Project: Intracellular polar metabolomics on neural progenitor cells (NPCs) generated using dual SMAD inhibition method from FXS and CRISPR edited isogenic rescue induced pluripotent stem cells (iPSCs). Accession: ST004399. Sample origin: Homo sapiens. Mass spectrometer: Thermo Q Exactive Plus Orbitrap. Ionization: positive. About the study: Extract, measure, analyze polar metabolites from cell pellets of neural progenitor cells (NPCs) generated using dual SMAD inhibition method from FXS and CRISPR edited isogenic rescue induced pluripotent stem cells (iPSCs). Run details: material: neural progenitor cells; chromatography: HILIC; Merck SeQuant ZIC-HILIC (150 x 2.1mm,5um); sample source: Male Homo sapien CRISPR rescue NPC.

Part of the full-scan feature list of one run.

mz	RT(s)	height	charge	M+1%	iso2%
184.097	82	4.5e4	-	-	-
201.160	82	3.8e4	-	-	-
98.072	84	7.5e5	-	-	-
178.116	84	8.9e4	-	-	-
174.076	84	6.4e4	-	-	-
192.009	84	5.1e4	-	-	-
150.066	84	4.7e4	-	-	-
173.071	84	4.3e4	-	-	-
235.080	84	4.1e4	-	-	-
103.123	84	3.9e4	-	-	-
150.077	85	3.6e5	-	-	-
152.082	85	1.3e5	-	-	-
178.131	85	9.3e4	-	-	-
144.138	85	4.7e4	-	-	-
104.037	85	4.6e4	-	-	-
129.055	85	4.5e4	-	-	-
190.134	85	4.4e4	-	-	-
203.121	87	7.5e4	-	-	-
122.086	87	5.4e4	-	-	-
137.071	88	2.7e5	-	-	-
163.098	88	1.6e5	-	-	-
208.022	88	1.0e5	-	-	-
195.076	88	6.3e4	-	-	-
174.102	88	6.1e4	-	-	-
147.076	88	6.1e4	-	-	-
230.102	88	5.8e4	-	-	-
453.209	88	5.4e4	-	-	-
150.055	88	4.6e4	-	-	-
140.034	88	4.4e4	-	-	-
225.131	90	1.0e5	-	-	-
332.331	90	9.1e4	-	-	-
177.139	90	6.3e4	-	-	-
240.113	90	6.2e4	-	-	-
175.108	90	5.4e4	-	-	-
225.087	90	4.8e4	-	-	-
97.029	91	6.4e4	-	-	-
165.077	91	4.9e4	-	-	-
113.082	91	4.3e4	-	-	-
497.235	93	6.0e4	-	-	-
146.137	93	5.6e4	-	-	-
206.129	93	5.3e4	-	-	-
193.154	93	4.7e4	-	-	-
156.102	93	4.6e4	-	-	-
136.056	94	7.9e4	-	-	-
164.067	94	6.9e4	-	-	-
122.077	94	6.4e4	-	-	-
215.139	94	5.4e4	-	-	-
178.133	95	1.2e5	-	-	-
118.082	95	1.2e5	-	-	-
118.083	95	9.5e4	-	-	-
136.067	95	6.6e4	-	-	-
118.092	95	5.4e4	-	-	-
117.066	95	5.3e4	-	-	-
585.288	95	5.2e4	-	-	-
156.065	95	4.7e4	-	-	-
409.271	95	4.6e4	-	-	-
163.123	95	3.7e4	-	-	-
112.040	97	1.7e5	-	-	-
182.190	97	8.3e4	-	-	-
108.081	97	6.6e4	-	-	-
192.088	97	4.7e4	-	-	-
199.217	98	1.2e5	-	-	-
178.129	98	8.0e4	-	-	-
85.040	98	6.8e4	-	-	-
339.373	100	6.5e4	-	-	-
182.165	100	5.8e4	-	-	-
124.052	100	4.6e4	-	-	-
122.086	101	6.4e4	-	-	-
209.013	101	5.6e4	-	-	-
151.098	103	1.2e5	-	-	-
105.074	103	8.7e4	-	-	-
210.196	103	8.3e4	-	-	-
130.123	104	3.3e5	-	-	-
339.311	104	1.5e5	-	-	-
211.180	104	1.4e5	-	-	-
198.149	104	8.0e4	-	-	-
284.196	104	7.7e4	-	-	-
432.280	104	6.0e4	-	-	-
797.529	106	2.7e5	1	63	-
775.547	107	7.2e5	1	46	-
337.273	107	7.1e5	1	27	-
311.257	107	6.6e5	1	25	-
365.304	107	5.8e5	-	-	-
313.273	107	3.8e5	-	-	-
363.289	107	3.0e5	-	-	-
764.542	107	2.6e5	-	-	-
818.588	107	2.5e5	-	-	-
757.535	107	2.4e5	-	-	-
222.116	107	2.1e5	-	-	-
749.531	107	2.0e5	-	-	-
747.515	107	1.5e5	-	-	-
773.531	107	1.2e5	-	-	-
280.121	107	9.5e4	-	-	-
208.022	107	7.5e4	-	-	-
603.534	108	7.5e5	1	48	-
762.527	108	7.2e5	1	44	-
904.589	108	6.9e5	1	48	-
625.518	108	6.8e5	1	44	-
814.557	108	5.4e5	1	45	-
629.550	108	5.4e5	1	42	-
504.323	108	4.5e5	1	44	-
902.574	108	4.5e5	1	45	-
812.543	108	4.5e5	1	46	-
887.562	108	3.5e5	1	34	-
816.573	108	3.2e5	-	-	-
575.503	108	3.0e5	1	42	-
801.552	108	2.7e5	1	67	-
840.573	108	2.7e5	1	56	-
601.518	108	2.3e5	1	43	-
219.174	108	2.3e5	-	-	-
838.556	108	2.2e5	1	51	-
842.588	108	1.9e5	-	-	-
810.526	108	1.7e5	-	-	-
778.575	108	1.5e5	-	-	-
370.277	108	1.2e5	-	-	-
487.297	108	1.2e5	-	-	-
429.372	110	6.8e5	-	-	-
892.626	110	6.7e5	2	99	-
724.527	110	6.6e5	1	46	-
752.557	110	5.7e5	1	45	-
760.511	110	5.2e5	1	51	-
786.525	110	4.2e5	1	39	-
490.425	110	4.0e5	-	-	-
718.499	110	3.6e5	3	103	-
654.331	110	3.1e5	-	-	-
708.511	110	2.5e5	1	41	-
81.505	110	2.4e5	-	-	-
880.588	110	2.0e5	-	-	-
748.519	110	2.0e5	-	-	-
783.062	110	2.0e5	-	-	-
532.354	110	1.9e5	-	-	-
637.304	110	1.8e5	-	-	-
165.091	110	1.4e5	-	-	-
344.261	110	1.2e5	-	-	-
958.665	111	7.4e5	2	86	-
848.600	111	5.8e5	2	83	-
980.678	111	5.5e5	2	83	-
838.629	111	4.2e5	1	52	-
826.588	111	4.2e5	2	84	-
804.574	111	3.7e5	2	85	-
836.614	111	3.5e5	1	65	-
674.473	111	3.3e5	3	69	-
689.147	111	3.2e5	3	95	-
733.174	111	3.1e5	3	100	-
728.558	111	2.7e5	1	53	-
834.597	111	2.4e5	1	45	-
747.849	111	2.3e5	-	-	-
740.521	111	2.1e5	-	-	-
772.583	111	1.9e5	-	-	-
806.568	111	1.8e5	-	-	-
794.570	111	1.5e5	-	-	-
714.505	111	1.3e5	-	-	-
90.066	111	1.1e5	-	-	-
796.582	111	1.1e5	-	-	-
870.613	113	6.8e5	2	81	-
84.396	113	6.4e5	-	-	-
87.176	113	4.4e5	-	-	-
718.536	113	4.2e5	1	39	-
703.823	113	4.0e5	3	81	-
780.551	113	3.4e5	1	43	-
796.619	113	3.2e5	-	-	-
702.541	113	2.4e5	-	-	-
794.605	113	2.4e5	1	68	-
87.622	113	1.2e5	-	-	-
86.952	113	8.8e4	-	-	-
81.506	114	6.3e5	-	-	-
84.507	114	6.0e5	-	-	-
772.619	114	5.4e5	1	55	-
770.604	114	5.2e5	1	39	-
84.284	114	3.9e5	-	-	-
754.536	114	3.2e5	1	41	-
98.984	114	2.8e5	-	-	-
84.732	114	2.3e5	-	-	-
338.341	114	2.3e5	-	-	-
768.589	114	2.3e5	-	-	-
742.573	114	2.1e5	-	-	-
78.504	114	2.0e5	-	-	-
762.860	114	1.6e5	-	-	-
81.618	114	1.6e5	-	-	-
787.678	114	1.4e5	-	-	-
84.061	114	1.2e5	-	-	-
190.144	114	1.2e5	-	-	-
776.578	116	7.6e5	1	56	-
84.508	116	5.9e5	-	-	-
293.190	116	5.3e5	2	39	-
678.506	116	5.0e5	1	50	-
81.393	116	3.7e5	-	-	-
488.358	116	3.3e5	-	-	-
728.521	116	2.9e5	1	56	-
81.170	116	2.3e5	-	-	-
692.559	116	1.7e5	-	-	-
755.578	116	1.3e5	-	-	-
82.956	116	1.1e5	-	-	-
356.279	117	4.6e5	-	-	-
444.331	117	4.5e5	-	-	-
400.305	117	4.3e5	-	-	-
87.398	117	4.1e5	-	-	-
125.000	117	4.0e5	-	-	-
119.086	117	2.3e5	-	-	-
758.496	117	2.2e5	-	-	-
